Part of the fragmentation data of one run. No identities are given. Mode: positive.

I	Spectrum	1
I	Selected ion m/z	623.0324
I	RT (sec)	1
[125.992,5%]
[269.934,6%]
[274.936,3%]
[287.949,4%]
[289.943,8%]
[290.927,5%]
[291.937,5%]
[329.956,4%]
[331.956,14%]
[349.964,5%]
[351.957,10%]
[352.943,4%]
[353.958,6%]
[373.967,5%]
[391.978,4%]
[393.969,25%]
[413.976,13%]
[414.964,3%]
[415.972,16%]
[455.990,20%]
[457.985,7%]
[475.996,28%]
[477.988,38%]
[478.988,5%]
[540.006,100%]
[541.012,11%]
[558.019,34%]
[559.017,4%]
[623.031,91%]

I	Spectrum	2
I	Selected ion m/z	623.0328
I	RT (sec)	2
[125.993,5%]
[204.972,3%]
[245.938,4%]
[247.934,3%]
[248.981,3%]
[269.932,5%]
[287.950,6%]
[289.944,5%]
[290.924,4%]
[291.938,5%]
[292.922,4%]
[309.954,3%]
[311.948,4%]
[329.954,3%]
[331.955,12%]
[333.950,3%]
[349.958,4%]
[351.960,10%]
[352.945,5%]
[353.955,5%]
[373.966,4%]
[393.969,22%]
[395.965,4%]
[413.979,12%]
[415.971,14%]
[416.956,3%]
[455.986,21%]
[457.984,6%]
[475.993,21%]
[477.989,38%]
[478.988,5%]
[540.006,100%]
[541.006,12%]
[558.014,29%]
[559.022,5%]
[623.032,88%]

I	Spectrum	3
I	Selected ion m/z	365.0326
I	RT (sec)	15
[110.025,2%]
[113.027,2%]
[125.016,3%]
[130.107,2%]
[134.027,2%]
[140.067,2%]
[143.033,4%]
[152.064,2%]
[159.067,2%]
[161.030,2%]
[165.058,3%]
[166.059,2%]
[168.071,2%]
[177.110,2%]
[178.102,2%]
[184.056,2%]
[184.090,3%]
[185.044,23%]
[185.968,5%]
[186.050,3%]
[187.072,8%]
[188.038,8%]
[202.071,3%]
[203.052,100%]
[204.055,7%]
[205.064,3%]
[220.077,2%]
[221.891,2%]
[222.023,2%]
[223.023,2%]
[241.086,3%]
[241.119,5%]
[244.061,2%]
[244.083,3%]
[245.050,2%]
[363.150,2%]

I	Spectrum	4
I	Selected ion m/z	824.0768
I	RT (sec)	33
[189.057,7%]
[203.052,100%]
[204.050,14%]
[205.063,11%]
[237.029,5%]
[281.091,6%]
[310.120,5%]
[418.036,6%]
[428.895,5%]
[463.991,6%]
[548.036,5%]
[622.031,11%]
[644.010,50%]
[645.015,20%]

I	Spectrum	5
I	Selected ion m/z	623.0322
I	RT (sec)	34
[125.992,3%]
[245.937,3%]
[269.936,5%]
[274.934,4%]
[287.947,4%]
[289.942,8%]
[290.929,6%]
[291.938,7%]
[311.943,4%]
[331.954,11%]
[333.952,5%]
[349.961,3%]
[351.961,7%]
[353.956,7%]
[391.971,4%]
[393.970,22%]
[395.962,5%]
[413.976,16%]
[415.970,15%]
[455.985,18%]
[457.984,9%]
[475.992,21%]
[477.990,40%]
[478.982,6%]
[540.005,100%]
[541.005,12%]
[558.016,34%]
[559.022,4%]
[602.026,3%]
[623.030,90%]

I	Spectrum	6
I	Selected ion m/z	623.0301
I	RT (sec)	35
[204.976,4%]
[247.930,3%]
[267.938,4%]
[269.939,3%]
[287.944,7%]
[289.943,6%]
[290.925,5%]
[291.938,6%]
[309.947,4%]
[329.960,4%]
[331.952,15%]
[333.946,4%]
[351.961,11%]
[352.945,5%]
[353.948,5%]
[373.963,6%]
[391.971,3%]
[393.970,27%]
[395.960,4%]
[413.975,13%]
[415.973,15%]
[416.956,3%]
[455.988,20%]
[456.989,4%]
[457.985,7%]
[475.992,22%]
[477.904,3%]
[477.987,42%]
[478.981,5%]
[496.001,3%]
[540.005,100%]
[541.011,14%]
[558.017,35%]
[559.020,4%]
[623.032,95%]

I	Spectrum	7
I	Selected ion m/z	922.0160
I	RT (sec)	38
[203.059,10%]
[301.131,17%]
[309.917,5%]
[480.036,5%]
[521.949,5%]
[922.021,100%]

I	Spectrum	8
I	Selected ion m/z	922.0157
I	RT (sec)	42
[203.052,5%]
[301.142,40%]
[304.122,6%]
[452.997,5%]
[789.999,7%]
[911.467,8%]
[919.030,5%]
[922.011,100%]

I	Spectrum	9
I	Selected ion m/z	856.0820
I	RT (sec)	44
[234.995,5%]
[235.060,100%]
[235.133,4%]
[236.060,14%]
[237.083,6%]
[318.049,3%]
[324.002,3%]
[351.068,3%]
[434.513,3%]
[546.866,3%]
[553.048,3%]
[643.907,3%]
[644.014,18%]
[645.019,6%]

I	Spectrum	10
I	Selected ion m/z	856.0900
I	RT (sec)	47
[235.056,100%]
[236.064,11%]
[237.088,4%]
[622.026,6%]
[644.014,12%]
[644.998,6%]
[694.926,3%]

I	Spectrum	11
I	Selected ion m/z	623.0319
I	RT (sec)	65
[125.993,6%]
[204.974,5%]
[247.932,3%]
[269.940,6%]
[274.932,3%]
[287.945,5%]
[289.941,7%]
[290.933,4%]
[291.940,4%]
[311.944,4%]
[329.953,3%]
[331.954,12%]
[333.947,4%]
[349.965,3%]
[351.957,11%]
[353.955,6%]
[373.968,4%]
[393.968,28%]
[395.962,4%]
[411.982,3%]
[413.978,16%]
[415.973,17%]
[416.964,4%]
[455.986,22%]
[457.985,8%]
[475.993,24%]
[477.988,42%]
[478.987,7%]
[494.005,4%]
[496.002,4%]
[540.005,100%]
[541.007,12%]
[558.018,33%]
[559.018,5%]
[602.021,4%]
[623.033,93%]

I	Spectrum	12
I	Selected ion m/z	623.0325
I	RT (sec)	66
[125.992,6%]
[168.005,4%]
[245.938,4%]
[269.935,5%]
[287.952,4%]
[289.941,9%]
[290.924,5%]
[291.937,6%]
[311.947,4%]
[329.957,6%]
[331.952,12%]
[333.944,7%]
[351.961,9%]
[353.955,6%]
[371.967,4%]
[373.966,4%]
[393.969,25%]
[395.962,5%]
[411.984,4%]
[413.977,15%]
[415.968,13%]
[455.985,22%]
[457.984,6%]
[475.994,24%]
[477.987,44%]
[478.981,7%]
[540.006,100%]
[541.007,13%]
[558.016,37%]
[559.016,7%]
[623.030,94%]

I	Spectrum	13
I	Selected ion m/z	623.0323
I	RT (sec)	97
[204.975,3%]
[245.936,3%]
[247.936,4%]
[269.939,4%]
[274.933,4%]
[287.948,7%]
[289.942,9%]
[290.930,4%]
[291.940,6%]
[329.953,3%]
[331.953,12%]
[351.959,10%]
[352.940,4%]
[353.958,4%]
[373.962,4%]
[393.970,24%]
[395.966,3%]
[411.986,3%]
[413.972,16%]
[415.971,15%]
[416.956,3%]
[455.987,24%]
[457.981,8%]
[475.995,25%]
[476.993,3%]
[477.990,40%]
[478.991,5%]
[540.005,100%]
[541.004,11%]
[558.017,31%]
[559.010,3%]
[623.032,87%]

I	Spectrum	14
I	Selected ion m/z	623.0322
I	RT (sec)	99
[125.993,4%]
[245.937,3%]
[269.936,4%]
[287.947,8%]
[289.939,7%]
[291.939,5%]
[311.947,5%]
[329.959,5%]
[331.952,15%]
[333.946,4%]
[349.967,4%]
[351.953,9%]
[352.947,4%]
[353.954,6%]
[373.960,6%]
[393.968,25%]
[395.964,4%]
[411.974,4%]
[413.979,15%]
[415.972,18%]
[455.986,26%]
[457.982,6%]
[475.990,18%]
[477.990,41%]
[478.984,5%]
[494.004,4%]
[540.005,100%]
[541.010,13%]
[558.016,34%]
[559.020,5%]
[602.024,3%]
[623.032,97%]

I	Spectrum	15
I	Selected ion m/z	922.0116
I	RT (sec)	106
[301.142,32%]
[302.144,9%]
[303.122,6%]
[476.437,5%]
[742.613,5%]
[922.016,100%]

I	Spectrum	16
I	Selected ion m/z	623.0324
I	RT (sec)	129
[125.991,3%]
[204.976,3%]
[247.934,3%]
[248.981,3%]
[269.939,6%]
[287.946,6%]
[289.943,7%]
[290.928,3%]
[291.938,4%]
[292.920,3%]
[309.953,4%]
[329.958,6%]
[331.951,12%]
[333.951,4%]
[349.970,4%]
[351.958,9%]
[353.957,5%]
[373.958,4%]
[393.971,21%]
[395.969,6%]
[413.974,15%]
[414.969,3%]
[415.973,13%]
[416.956,4%]
[455.985,23%]
[457.983,8%]
[475.919,3%]
[475.992,20%]
[477.987,40%]
[478.985,5%]
[540.006,100%]
[541.005,12%]
[558.018,33%]
[559.017,5%]
[623.034,88%]

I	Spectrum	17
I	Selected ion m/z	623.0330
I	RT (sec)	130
[125.991,5%]
[204.975,4%]
[245.939,4%]
[247.932,4%]
[269.936,6%]
[287.946,4%]
[289.945,8%]
[290.929,5%]
[291.939,5%]
[311.940,3%]
[329.955,5%]
[331.953,13%]
[333.939,4%]
[349.965,5%]
[351.958,8%]
[352.944,4%]
[353.955,7%]
[354.944,3%]
[373.961,4%]
[391.972,6%]
[393.896,3%]
[393.972,27%]
[395.968,5%]
[413.975,17%]
[415.972,14%]
[455.986,21%]
[457.986,7%]
[475.996,25%]
[477.989,39%]
[478.971,5%]
[540.007,100%]
[541.007,13%]
[558.015,32%]
[559.017,5%]
[623.034,90%]

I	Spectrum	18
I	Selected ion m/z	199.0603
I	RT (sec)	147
[95.054,17%]
[97.028,9%]
[107.048,4%]
[108.021,5%]
[110.035,6%]
[111.049,8%]
[120.029,5%]
[121.031,8%]
[123.078,5%]
[125.025,42%]
[125.061,4%]
[126.028,6%]
[137.025,7%]
[139.044,12%]
[139.996,5%]
[140.017,7%]
[140.046,100%]
[141.052,9%]
[142.046,4%]
[151.044,20%]
[154.070,4%]
[170.104,4%]
[171.106,5%]
[176.979,5%]
[181.051,19%]
[182.050,5%]
[194.992,4%]

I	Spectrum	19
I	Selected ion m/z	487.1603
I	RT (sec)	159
[204.014,4%]
[209.080,62%]
[210.078,8%]
[218.016,4%]
[218.079,7%]
[226.025,8%]
[301.003,6%]
[301.070,100%]
[302.040,12%]
[302.077,16%]
[303.049,5%]
[323.034,6%]
[323.213,6%]
[340.094,4%]

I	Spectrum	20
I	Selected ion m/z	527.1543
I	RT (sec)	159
[167.046,4%]
[187.071,4%]
[226.015,5%]
[249.068,8%]
[251.132,7%]
[261.154,4%]
[283.033,4%]
[283.111,6%]
[301.072,100%]
[301.143,7%]
[302.076,19%]
[303.060,8%]
[327.073,8%]
[371.061,11%]

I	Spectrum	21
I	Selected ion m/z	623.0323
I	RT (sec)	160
[204.976,5%]
[247.930,3%]
[269.938,6%]
[287.944,6%]
[289.941,5%]
[290.928,5%]
[291.937,6%]
[292.921,4%]
[311.950,4%]
[329.960,4%]
[331.956,15%]
[333.953,5%]
[349.962,4%]
[351.959,9%]
[353.959,7%]
[371.970,4%]
[373.971,4%]
[391.974,4%]
[393.972,24%]
[394.968,3%]
[395.962,4%]
[413.977,17%]
[414.966,4%]
[415.971,17%]
[416.961,4%]
[455.987,18%]
[457.984,7%]
[475.994,21%]
[476.989,3%]
[477.885,3%]
[477.988,36%]
[478.977,5%]
[540.006,100%]
[541.007,12%]
[558.018,34%]
[623.032,90%]

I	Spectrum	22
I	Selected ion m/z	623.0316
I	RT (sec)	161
[125.995,3%]
[247.930,3%]
[248.982,4%]
[269.937,4%]
[274.938,3%]
[287.945,4%]
[289.944,7%]
[290.927,5%]
[291.940,6%]
[292.928,4%]
[309.948,4%]
[311.947,5%]
[329.959,6%]
[331.955,12%]
[333.948,5%]
[349.962,4%]
[351.961,10%]
[353.952,5%]
[371.960,3%]
[373.960,5%]
[393.970,25%]
[395.963,5%]
[411.986,4%]
[413.977,18%]
[415.971,14%]
[455.988,23%]
[457.982,7%]
[475.992,24%]
[477.000,5%]
[477.987,42%]
[478.989,6%]
[540.006,100%]
[541.012,10%]
[558.018,33%]
[559.023,5%]
[623.032,79%]

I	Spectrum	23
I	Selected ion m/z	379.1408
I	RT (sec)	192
[109.073,5%]
[111.045,8%]
[119.053,9%]
[125.055,5%]
[133.043,6%]
[135.051,6%]
[137.061,8%]
[138.068,8%]
[140.049,7%]
[147.045,9%]
[156.089,7%]
[162.066,12%]
[167.073,16%]
[169.057,6%]
[179.040,6%]
[179.070,53%]
[181.008,5%]
[181.052,100%]
[182.045,6%]
[191.062,7%]
[192.039,9%]
[195.078,6%]
[197.050,8%]
[207.064,76%]
[208.065,7%]
[213.077,7%]
[243.089,10%]
[255.056,10%]
[255.101,8%]
[269.074,13%]
[273.112,6%]
[301.108,15%]
[312.051,5%]
[327.086,8%]
[343.126,5%]
[377.234,5%]

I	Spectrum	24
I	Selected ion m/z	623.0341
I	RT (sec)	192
[125.993,4%]
[245.936,4%]
[248.980,4%]
[269.937,5%]
[287.947,5%]
[289.945,8%]
[290.927,6%]
[291.931,4%]
[292.922,4%]
[311.940,3%]
[329.959,5%]
[331.955,12%]
[333.951,3%]
[349.972,3%]
[351.960,8%]
[352.945,3%]
[353.955,5%]
[371.973,4%]
[373.957,5%]
[393.971,26%]
[395.958,4%]
[413.975,15%]
[415.972,12%]
[416.963,4%]
[455.987,18%]
[457.982,7%]
[475.995,24%]
[477.990,36%]
[478.991,5%]
[539.836,3%]
[540.006,100%]
[541.006,12%]
[558.017,38%]
[559.021,4%]
[623.034,96%]

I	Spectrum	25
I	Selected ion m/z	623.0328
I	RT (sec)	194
[204.975,3%]
[245.940,4%]
[269.932,4%]
[274.930,4%]
[287.946,6%]
[289.939,7%]
[290.926,4%]
[291.937,5%]
[292.925,4%]
[311.948,4%]
[329.954,5%]
[331.953,12%]
[333.950,5%]
[351.961,6%]
[353.954,4%]
[371.966,3%]
[373.964,5%]
[391.974,5%]
[393.971,29%]
[395.967,4%]
[413.974,15%]
[415.975,15%]
[455.987,25%]
[457.979,6%]
[475.991,22%]
[477.991,35%]
[540.006,100%]
[541.006,13%]
[558.018,29%]
[559.023,4%]
[602.024,3%]
[623.033,88%]

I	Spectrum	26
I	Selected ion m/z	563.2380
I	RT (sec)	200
[103.122,2%]
[160.056,2%]
[209.049,3%]
[227.042,3%]
[227.069,2%]
[229.067,3%]
[239.094,2%]
[245.068,25%]
[263.080,37%]
[264.086,8%]
[265.052,2%]
[265.083,3%]
[268.089,3%]
[273.075,2%]
[281.085,6%]
[285.124,29%]
[286.084,3%]
[286.138,3%]
[287.128,4%]
[299.114,3%]
[301.096,38%]
[302.099,8%]
[303.107,2%]
[307.108,2%]
[313.795,3%]
[319.036,4%]
[319.104,100%]
[320.100,12%]
[321.097,2%]
[337.110,3%]
[342.118,8%]
[403.059,2%]
[504.104,2%]

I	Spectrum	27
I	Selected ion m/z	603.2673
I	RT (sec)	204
[227.060,7%]
[228.061,1%]
[245.069,27%]
[246.069,2%]
[263.079,100%]
[264.083,9%]
[265.085,2%]
[268.087,2%]
[281.090,5%]
[282.092,1%]
[286.096,4%]
[415.161,84%]
[416.099,1%]
[416.164,18%]
[417.167,4%]
[433.168,4%]

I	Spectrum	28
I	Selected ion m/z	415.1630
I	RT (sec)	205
[123.124,1%]
[143.066,2%]
[144.040,1%]
[148.041,1%]
[159.038,1%]
[171.011,1%]
[189.046,5%]
[207.051,2%]
[209.050,3%]
[225.091,2%]
[226.917,1%]
[227.014,3%]
[227.057,20%]
[230.123,1%]
[245.018,6%]
[245.068,78%]
[246.076,7%]
[247.077,4%]
[250.077,2%]
[255.088,2%]
[263.079,100%]
[264.084,11%]
[265.075,2%]
[268.087,6%]
[281.091,8%]
[286.094,4%]
[343.017,2%]

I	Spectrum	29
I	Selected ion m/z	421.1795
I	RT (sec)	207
[113.060,5%]
[140.076,4%]
[151.045,11%]
[178.058,5%]
[198.128,4%]
[211.084,8%]
[213.011,4%]
[213.051,4%]
[219.109,4%]
[233.074,100%]
[234.085,15%]
[263.083,7%]
[267.038,5%]
[269.059,4%]
[285.105,4%]
[344.038,5%]
[364.164,5%]
[383.177,7%]
[419.278,4%]

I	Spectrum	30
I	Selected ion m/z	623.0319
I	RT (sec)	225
[125.992,4%]
[204.974,4%]
[245.939,4%]
[247.934,3%]
[269.933,5%]
[274.934,4%]
[287.943,5%]
[289.942,7%]
[290.930,4%]
[291.938,5%]
[292.917,3%]
[311.945,4%]
[329.956,6%]
[331.954,13%]
[333.946,5%]
[351.961,10%]
[353.954,5%]
[373.961,5%]
[391.975,3%]
[393.970,26%]
[395.965,4%]
[411.979,3%]
[413.978,17%]
[415.969,13%]
[416.951,3%]
[455.987,20%]
[457.983,6%]
[475.996,27%]
[477.989,42%]
[478.977,4%]
[494.004,3%]
[540.005,100%]
[541.011,13%]
[558.016,33%]
[559.013,4%]
[623.034,82%]

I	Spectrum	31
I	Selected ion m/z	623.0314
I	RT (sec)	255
[125.992,6%]
[168.000,4%]
[204.974,3%]
[245.936,4%]
[247.930,3%]
[248.981,4%]
[269.936,5%]
[287.945,5%]
[289.945,8%]
[290.929,4%]
[309.952,4%]
[311.950,4%]
[329.959,4%]
[331.955,14%]
[333.941,4%]
[351.961,9%]
[353.956,6%]
[373.968,4%]
[393.969,25%]
[395.966,6%]
[411.981,4%]
[413.981,14%]
[415.971,13%]
[416.957,5%]
[455.987,23%]
[457.986,7%]
[475.929,3%]
[475.994,24%]
[477.990,36%]
[478.988,5%]
[540.006,100%]
[541.008,12%]
[558.017,35%]
[559.014,4%]
[602.028,3%]
[623.033,83%]

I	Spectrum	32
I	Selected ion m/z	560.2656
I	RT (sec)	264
[163.107,5%]
[169.976,5%]
[197.063,4%]
[197.135,4%]
[200.997,4%]
[211.153,4%]
[249.147,5%]
[257.071,4%]
[285.145,4%]
[322.090,4%]
[341.140,4%]
[463.119,4%]
[524.238,5%]
[558.253,11%]
[560.260,100%]

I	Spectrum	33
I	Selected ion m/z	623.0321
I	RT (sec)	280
[125.994,4%]
[247.931,4%]
[269.939,4%]
[287.949,5%]
[289.942,6%]
[290.926,4%]
[291.938,4%]
[311.950,3%]
[329.961,4%]
[331.953,13%]
[333.949,4%]
[351.959,8%]
[353.955,5%]
[373.963,4%]
[391.973,3%]
[393.970,23%]
[395.964,4%]
[413.975,13%]
[415.972,15%]
[455.986,19%]
[457.984,5%]
[475.994,20%]
[477.990,39%]
[478.989,4%]
[540.005,100%]
[541.004,10%]
[558.018,33%]
[623.032,100%]

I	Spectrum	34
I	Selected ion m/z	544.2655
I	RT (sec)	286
[105.075,2%]
[109.071,3%]
[125.102,2%]
[133.100,1%]
[136.062,2%]
[138.018,2%]
[140.052,2%]
[161.138,2%]
[170.047,4%]
[174.097,2%]
[181.119,1%]
[183.105,2%]
[201.135,2%]
[205.055,2%]
[231.108,1%]
[247.173,2%]
[302.127,2%]
[333.138,2%]
[339.254,2%]
[356.184,2%]
[492.208,2%]
[506.238,2%]
[509.319,2%]
[520.240,2%]
[526.271,3%]
[542.218,2%]
[542.249,2%]
[544.267,100%]

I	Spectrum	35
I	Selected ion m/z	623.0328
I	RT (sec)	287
[125.994,4%]
[245.934,4%]
[269.943,4%]
[274.933,4%]
[287.945,7%]
[289.943,9%]
[290.931,7%]
[291.939,6%]
[309.948,4%]
[329.958,5%]
[331.953,16%]
[333.947,4%]
[349.961,4%]
[351.962,11%]
[352.951,4%]
[353.957,7%]
[354.945,3%]
[373.964,7%]
[391.975,4%]
[393.971,25%]
[395.958,5%]
[411.986,4%]
[413.975,15%]
[415.971,15%]
[455.989,19%]
[457.983,8%]
[475.993,26%]
[477.990,39%]
[478.952,3%]
[478.985,6%]
[540.008,100%]
[541.004,9%]
[558.016,32%]
[559.023,5%]
[602.028,4%]
[623.034,84%]

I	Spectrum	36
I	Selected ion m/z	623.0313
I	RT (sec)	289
[125.992,5%]
[185.954,3%]
[204.972,5%]
[267.940,3%]
[269.934,4%]
[274.934,4%]
[287.946,4%]
[289.940,8%]
[290.929,4%]
[291.938,4%]
[311.955,5%]
[329.956,4%]
[331.955,11%]
[333.944,4%]
[336.948,3%]
[349.961,4%]
[351.958,10%]
[353.961,3%]
[373.964,5%]
[393.970,24%]
[395.959,5%]
[411.974,3%]
[413.974,13%]
[415.974,16%]
[416.967,3%]
[455.988,23%]
[457.978,9%]
[475.995,20%]
[477.987,38%]
[478.991,5%]
[493.995,5%]
[540.008,100%]
[541.001,10%]
[558.017,33%]
[559.012,4%]
[623.032,92%]

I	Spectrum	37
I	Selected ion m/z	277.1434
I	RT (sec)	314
[96.050,3%]
[105.070,5%]
[121.031,13%]
[149.024,100%]
[150.023,11%]
[160.123,3%]
[218.112,5%]
[233.131,4%]

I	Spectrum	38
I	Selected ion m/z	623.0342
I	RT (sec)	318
[125.990,5%]
[245.934,4%]
[247.936,4%]
[269.939,4%]
[287.952,5%]
[289.944,9%]
[290.928,6%]
[291.938,7%]
[292.922,5%]
[311.947,6%]
[329.955,4%]
[331.956,12%]
[332.941,3%]
[351.961,15%]
[353.959,7%]
[373.963,5%]
[391.977,5%]
[393.903,4%]
[393.968,26%]
[395.966,5%]
[411.971,5%]
[413.974,17%]
[414.975,5%]
[415.969,13%]
[416.964,5%]
[455.983,19%]
[457.987,6%]
[475.988,23%]
[477.990,44%]
[478.985,4%]
[540.007,100%]
[541.007,14%]
[557.916,4%]
[558.018,33%]
[559.025,6%]
[623.031,91%]

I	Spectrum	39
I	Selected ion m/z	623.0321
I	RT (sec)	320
[125.994,3%]
[204.971,4%]
[247.929,4%]
[248.985,5%]
[267.941,4%]
[269.937,4%]
[274.933,4%]
[287.946,6%]
[288.934,4%]
[289.943,7%]
[290.927,6%]
[291.937,8%]
[292.922,3%]
[311.937,4%]
[329.958,5%]
[331.949,15%]
[333.948,6%]
[351.958,11%]
[353.955,6%]
[373.960,6%]
[393.971,28%]
[395.964,6%]
[411.989,4%]
[413.977,20%]
[415.969,17%]
[416.952,3%]
[455.983,19%]
[457.974,7%]
[475.996,28%]
[477.990,52%]
[478.993,4%]
[540.006,100%]
[541.010,15%]
[558.020,36%]
[559.009,5%]
[623.034,88%]

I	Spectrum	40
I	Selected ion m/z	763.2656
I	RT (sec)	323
[119.082,1%]
[184.069,11%]
[300.061,1%]
[349.152,1%]
[349.189,1%]
[353.179,1%]
[365.180,1%]
[437.044,2%]
[437.191,100%]
[438.197,21%]
[439.188,4%]
[440.191,1%]
[580.275,1%]
[586.314,1%]

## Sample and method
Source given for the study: animalia
Acquired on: maXis
Preparation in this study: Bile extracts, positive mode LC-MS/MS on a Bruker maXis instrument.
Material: bile
Method: positive mode LC-MS/MS, maXis
Dataset: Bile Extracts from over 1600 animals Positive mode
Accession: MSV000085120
